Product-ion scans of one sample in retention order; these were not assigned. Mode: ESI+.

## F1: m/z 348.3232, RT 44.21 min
86.1047 21,
110.0592 51,
139.0818 22,
181.1255 17,
185.1122 20,
205.0406 17,
206.2549 38,
208.2014 50,
221.0530 31,
230.1680 64,
234.2453 23,
247.2271 30,
250.2581 35,
262.9202 45,
289.1589 78,
290.2361 75,
292.3314 36,
305.0828 22,
329.1476 27,
330.2596 62,
331.2787 100,
340.1648 66

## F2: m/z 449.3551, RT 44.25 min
83.0411 7,
85.0262 32,
86.0634 16,
99.0774 17,
100.0497 9,
141.0482 56,
142.1145 54,
148.9958 6,
151.0974 11,
167.0350 7,
289.2623 19,
290.1566 43,
291.1397 57,
307.2090 24,
308.2707 78,
309.2467 95,
329.3107 24,
389.3028 13,
391.4048 15,
393.2580 7,
431.3840 100,
432.4400 8

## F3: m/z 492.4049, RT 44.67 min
433.4429 2,
446.7606 2,
447.5484 20,
448.4189 100

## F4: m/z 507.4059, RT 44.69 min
181.0587 5,
253.0629 10,
271.2106 4,
277.3267 6,
322.6811 7,
367.3733 4,
379.4088 5,
422.2181 5,
423.3469 9,
433.4708 5,
447.4640 14,
448.5312 16,
449.3291 6,
451.3004 4,
459.6607 8,
462.4342 6,
475.4167 5,
476.8484 7,
477.4543 6,
489.4749 100,
490.4779 15,
491.4491 6

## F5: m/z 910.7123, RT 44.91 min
283.0800 46,
287.0507 35,
507.3654 23,
626.6270 22,
649.5472 27,
650.5850 100,
651.5239 45,
726.0897 36,
767.7047 37,
788.4514 23,
809.8261 30,
823.6246 59,
825.5546 40,
826.3047 23,
830.5323 37,
850.5066 23,
851.6877 35,
852.8588 33,
868.4808 52,
872.6292 27,
879.8633 33,
910.7125 41

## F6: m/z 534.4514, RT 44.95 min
138.9094 7,
252.2954 12,
270.2282 9,
274.1236 7,
280.2924 13,
348.3613 10,
366.3986 12,
384.3648 12,
446.5360 8,
447.3824 7,
474.4641 34,
477.2657 7,
478.5120 10,
492.7114 7,
498.5474 13,
499.5369 13,
502.7904 7,
506.5840 10,
516.5400 100,
517.5439 71,
518.7624 9,
525.5223 17

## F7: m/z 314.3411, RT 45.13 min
128.9371 5,
147.0174 3,
161.0027 3,
179.0752 2,
239.0955 4,
255.9693 3,
269.1403 10,
273.0318 6,
279.2070 3,
287.1723 3,
296.2555 100,
297.2813 34

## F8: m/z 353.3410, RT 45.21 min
95.0852 14,
97.1009 10,
103.0750 2,
109.1010 10,
111.1167 6,
123.1167 8,
125.0964 2,
125.1325 2,
135.1171 2,
137.1324 4,
139.1118 2,
149.1323 2,
151.1480 3,
153.1270 3,
163.1472 2,
167.1436 2,
201.1851 2,
229.2157 2,
263.2728 3,
281.2841 12,
299.2942 94,
353.3383 100

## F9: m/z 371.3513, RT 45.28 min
110.9971 4,
129.0420 17,
147.0470 6,
149.1044 6,
171.1696 9,
185.0628 5,
227.1539 8,
231.1862 3,
241.1850 10,
245.1591 10,
259.0965 61,
283.2228 6,
288.9039 4,
309.2682 4,
311.1262 9,
312.1737 3,
328.9857 23,
330.3053 5,
353.3817 100,
354.3804 10,
355.2148 47,
356.2088 6

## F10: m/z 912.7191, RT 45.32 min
503.1948 8,
538.1916 7,
573.5336 7,
628.3641 6,
652.6981 12,
670.5703 9,
674.7717 14,
694.4604 6,
707.8143 7,
713.8883 9,
745.6575 7,
769.7589 9,
782.6958 9,
792.7195 49,
825.7128 100,
826.7513 32,
827.7407 33,
828.6619 18,
839.4810 15,
853.1697 10,
875.1771 11,
894.7383 20

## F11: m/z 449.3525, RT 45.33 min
90.9589 6,
95.1330 5,
103.9136 6,
109.1004 9,
149.0232 100,
150.0267 90,
151.0280 26,
152.9071 7,
270.1837 6,
276.2202 7,
297.0825 6,
300.2572 6,
431.4358 10

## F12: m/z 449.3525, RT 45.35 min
83.0904 5,
85.0245 42,
86.0545 21,
99.0061 27,
100.1086 16,
141.0799 100,
142.0582 75,
143.0582 20,
148.9801 3,
149.9541 3,
166.9113 3,
167.9212 2,
289.2874 33,
290.1920 81,
291.1474 86,
307.1942 13,
308.1777 50,
309.1765 64,
431.4647 14

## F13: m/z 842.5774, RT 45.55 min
183.8208 22,
253.9456 13,
289.2922 12,
463.3207 12,
486.2155 14,
503.2875 20,
509.0955 19,
532.1010 25,
548.4507 16,
641.8753 14,
657.7291 100,
658.9039 13,
673.7438 12,
708.5835 12,
741.6389 16,
755.6158 12,
756.6580 15,
779.3204 14,
782.6682 30,
783.6232 18,
809.6598 11,
823.9469 29

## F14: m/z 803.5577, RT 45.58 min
203.0226 7,
204.0741 4,
219.0782 100,
220.0891 75,
221.1087 16,
561.1890 3,
674.3328 2,
729.3309 3,
730.3821 10,
784.4261 3,
785.6818 12,
786.5408 35

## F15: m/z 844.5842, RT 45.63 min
195.0379 4,
391.1738 4,
469.4746 7,
489.5088 5,
505.3569 6,
509.4960 4,
520.4646 4,
650.6506 5,
659.6748 100,
671.5056 5,
672.6993 8,
676.4399 7,
699.9140 5,
757.5269 4,
759.8654 8,
784.7836 7,
785.8924 8,
788.6080 10,
796.5742 4,
801.5975 4,
809.4913 6,
831.7562 6

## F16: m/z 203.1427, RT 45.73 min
91.0309 5,
116.0758 6,
118.9838 11,
121.9139 5,
129.0559 3,
143.1741 13,
147.1190 5,
149.9787 6,
156.9342 13,
161.1112 47,
167.0020 27,
175.1796 12,
185.1544 100,
186.0173 42,
187.0481 5

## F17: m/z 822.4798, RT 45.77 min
368.2028 10,
386.4002 7,
437.2716 4,
457.3841 4,
459.3734 4,
510.3509 6,
511.6147 3,
518.4828 7,
542.5237 4,
560.2109 6,
586.4630 6,
604.4153 100,
619.2287 6,
639.6866 6,
740.8024 3,
748.8141 7,
760.2746 5,
763.7096 13,
764.5714 11,
766.7222 35,
804.6872 16,
805.5530 3

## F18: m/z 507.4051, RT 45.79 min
91.9236 33,
96.8971 29,
103.0660 31,
117.1323 39,
123.1169 53,
131.9278 30,
142.1885 33,
209.9879 41,
210.8116 34,
253.0263 45,
297.0580 32,
299.7520 32,
336.3616 100

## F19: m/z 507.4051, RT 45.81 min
123.1151 18,
179.1095 14,
195.1036 19,
212.2177 13,
241.1422 18,
253.1729 22,
261.1877 13,
291.3062 13,
361.3636 19,
381.3357 12,
435.4193 17,
445.4880 14,
447.4241 29,
448.4467 52,
451.3997 12,
465.4924 17,
471.5352 33,
488.9245 63,
490.4223 100,
495.5359 14,
498.2307 13,
498.9720 19

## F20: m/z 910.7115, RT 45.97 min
283.0702 23,
464.1431 17,
474.2383 52,
626.3226 23,
649.5253 14,
650.6947 56,
651.6271 12,
692.4412 73,
780.3879 23,
791.6619 100,
806.6190 25,
809.8467 31,
824.7806 13,
825.7728 62,
826.7477 14,
850.4855 23,
851.8315 19,
875.0452 16,
879.8665 13,
892.8740 41,
893.7361 24,
910.7217 35

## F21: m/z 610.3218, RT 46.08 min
281.1757 5,
282.1187 3,
283.3272 3,
355.0783 100,
356.2126 12,
381.2895 3,
392.2806 3,
415.0399 2,
464.2891 2,
468.4714 4,
480.4252 4,
536.6283 2,
549.4965 13,
550.5608 9,
552.6353 3,
554.4390 3,
566.4249 3,
574.7388 4,
577.3386 5,
591.7296 5,
592.5402 27,
593.6063 20

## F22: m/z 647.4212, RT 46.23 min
479.2343 6,
535.2971 53,
591.3593 100,
647.4221 83

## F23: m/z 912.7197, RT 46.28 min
251.9086 15,
273.2197 14,
370.4551 20,
572.3934 17,
632.5236 26,
651.5761 25,
652.7052 94,
750.6625 18,
783.6094 14,
792.6267 15,
793.6570 44,
804.5956 16,
811.7313 17,
825.7581 100,
826.7766 77,
827.4597 23,
828.5059 34,
832.7125 17,
868.4893 16,
871.1276 26,
876.4805 16,
895.8559 55

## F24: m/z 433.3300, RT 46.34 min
85.0959 25,
99.1070 14,
127.0282 37,
141.0646 57,
148.8860 65,
167.0317 4,
275.1025 94,
289.0528 100,
293.1402 19,
307.2359 15,
319.0099 3,
320.9653 16,
322.8400 12,
351.1364 2,
373.2104 2,
375.2444 4,
377.2448 3,
387.4371 2,
397.4268 2,
405.4148 2,
415.3876 28,
416.4155 13

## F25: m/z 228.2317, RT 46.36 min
88.0937 7,
97.0939 11,
102.1042 3,
112.0967 7,
113.0883 21,
119.0484 3,
128.1414 15,
132.1192 3,
165.1240 17,
165.8476 15,
168.1131 18,
170.0663 8,
186.1287 13,
190.9369 36,
193.2183 86,
199.0385 9,
201.1785 11,
210.1736 100,
211.2147 66

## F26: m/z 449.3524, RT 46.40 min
85.0131 24,
86.0200 13,
99.0098 20,
100.0463 11,
141.0046 87,
142.0316 65,
143.0226 17,
148.9259 5,
149.9399 3,
289.1888 37,
290.1617 100,
291.1178 100,
307.1972 6,
308.1731 17,
309.1629 18,
391.3842 3,
431.4946 8

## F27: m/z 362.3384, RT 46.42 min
122.9412 10,
151.1784 45,
166.0303 37,
178.1792 25,
225.1301 48,
229.1007 10,
247.0134 14,
248.1646 17,
251.1813 16,
274.9278 14,
279.1257 72,
292.2438 18,
302.2833 26,
305.0369 28,
306.2927 45,
316.2487 10,
318.2116 10,
321.2979 47,
326.2963 11,
332.3008 11,
345.3422 100,
353.4001 32

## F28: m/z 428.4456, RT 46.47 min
102.0426 1,
163.0995 1,
165.0119 6,
191.0240 1,
205.0255 1,
269.1553 1,
270.2893 1,
318.8955 3,
338.3978 1,
340.9962 3,
342.6898 1,
352.4180 19,
353.4085 5,
356.3973 10,
357.3827 2,
368.3878 1,
392.4227 6,
393.4469 2,
401.3271 2,
410.4223 11,
411.4197 6,
428.4427 100

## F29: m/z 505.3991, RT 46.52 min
137.9854 4,
155.0496 8,
158.9530 6,
227.2822 6,
243.2294 5,
253.2014 5,
256.1295 9,
265.2720 4,
272.0360 5,
276.2381 7,
283.2989 5,
347.6897 7,
361.0611 6,
421.2350 13,
435.2835 17,
445.4989 5,
447.2574 15,
463.4877 5,
470.0518 6,
478.4741 4,
487.6638 100,
488.5309 5

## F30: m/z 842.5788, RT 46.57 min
184.1319 27,
338.6797 20,
510.6901 23,
627.4775 22,
635.4557 20,
637.7719 24,
655.9696 19,
657.7632 80,
709.7310 39,
730.4111 31,
741.6429 83,
744.5954 53,
755.8000 43,
757.6657 59,
765.6402 19,
782.6053 69,
784.5972 27,
787.0566 23,
809.4531 28,
811.2336 24,
824.7744 100,
825.6771 18

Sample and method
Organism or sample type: Homo sapiens
Acquired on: LTQ Orbitrap Velos
Treatment: MERS-CoV delta4b mutant infection
Method: lipidomics, positive mode
Time: 18 hours
Material: Calu-3 2B4 cells
Dataset: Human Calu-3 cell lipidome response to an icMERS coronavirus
